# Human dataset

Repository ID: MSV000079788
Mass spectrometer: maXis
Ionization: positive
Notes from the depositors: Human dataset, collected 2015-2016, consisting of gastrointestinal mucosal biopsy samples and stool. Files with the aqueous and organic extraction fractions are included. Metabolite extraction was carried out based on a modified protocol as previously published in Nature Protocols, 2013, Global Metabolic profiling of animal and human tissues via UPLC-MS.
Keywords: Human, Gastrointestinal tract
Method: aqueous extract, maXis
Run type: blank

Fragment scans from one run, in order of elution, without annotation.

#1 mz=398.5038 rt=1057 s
115.959 100
133.968 37
287.951 31
113.964 20
269.940 18
117.957 16
331.954 15
247.930 15
331.217 15
288.931 14

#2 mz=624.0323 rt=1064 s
622.029 100
540.005 12
477.987 5
558.016 4
475.992 3
393.970 3
455.987 2
413.975 2
624.032 2

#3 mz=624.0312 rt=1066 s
622.029 100
540.005 12
477.988 5
558.014 4
393.969 3
455.986 3
475.991 3
624.031 2
415.970 2
413.975 2

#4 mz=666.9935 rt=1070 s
622.025 100
623.024 39
540.007 26
226.160 15
304.168 13
389.003 12
311.257 12
192.961 11
527.323 11
579.773 11

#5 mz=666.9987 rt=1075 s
622.026 100
477.983 22
302.191 17
623.029 17
539.998 13
274.933 13
256.317 13
534.817 11
521.883 11
558.011 11

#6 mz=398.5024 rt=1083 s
115.960 100
131.971 37
125.991 32
331.955 26
316.982 26
269.933 24
133.967 23
247.934 23
229.923 22
393.968 22

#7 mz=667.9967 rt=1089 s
622.026 100
623.028 26
170.994 12
533.706 12
602.032 12
211.032 11
221.964 11
299.120 10
201.117 10
388.204 10

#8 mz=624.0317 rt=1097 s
622.029 100
540.005 14
477.987 6
558.014 5
393.969 4
475.993 3
455.986 3
624.032 3
415.972 3
541.006 2

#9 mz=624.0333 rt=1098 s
622.029 100
540.005 13
477.988 5
558.014 4
475.992 3
624.033 3
393.969 3
455.986 3
331.952 2
413.975 2

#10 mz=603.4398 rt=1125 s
603.439 100
301.141 15
277.085 10
334.290 9
250.195 9
268.121 9
486.659 8
293.178 8
310.999 8
428.141 8

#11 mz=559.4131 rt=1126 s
559.414 100
133.084 6
112.120 6
279.170 6
405.098 6
439.656 6
368.936 5
67.993 5
142.095 5
251.162 5

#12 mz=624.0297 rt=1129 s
622.027 100
540.003 11
477.986 4
558.013 3
393.967 3
475.990 3
624.029 3
455.984 3

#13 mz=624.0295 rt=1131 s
622.026 100
540.003 12
477.986 5
558.013 4
475.991 3
393.967 3
415.968 2
413.974 2
624.029 2

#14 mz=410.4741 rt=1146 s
410.474 100
158.971 12
187.017 12
215.269 12
157.024 11
167.143 11
160.913 10
184.081 10
244.955 10
228.055 9

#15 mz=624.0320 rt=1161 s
622.029 100
540.005 12
477.988 5
558.015 4
455.987 3
393.969 3
475.994 3
413.974 2
624.035 2
331.952 2

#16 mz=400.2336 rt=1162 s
115.964 100
117.958 35
397.956 35
247.930 30
331.956 26
126.954 25
375.969 25
119.954 24
373.965 23
116.975 20

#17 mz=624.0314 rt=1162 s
622.029 100
540.005 14
477.988 5
558.017 4
624.031 3
393.970 3
475.990 3
455.985 3
415.971 3
541.008 3

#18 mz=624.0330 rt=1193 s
622.029 100
540.005 11
477.988 4
558.015 4
475.992 4
393.969 3
624.032 3
455.986 2
413.975 2

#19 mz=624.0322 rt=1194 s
622.029 100
540.004 12
477.989 5
558.015 4
393.969 3
455.985 3
475.993 3
415.972 2
624.032 2
413.975 2
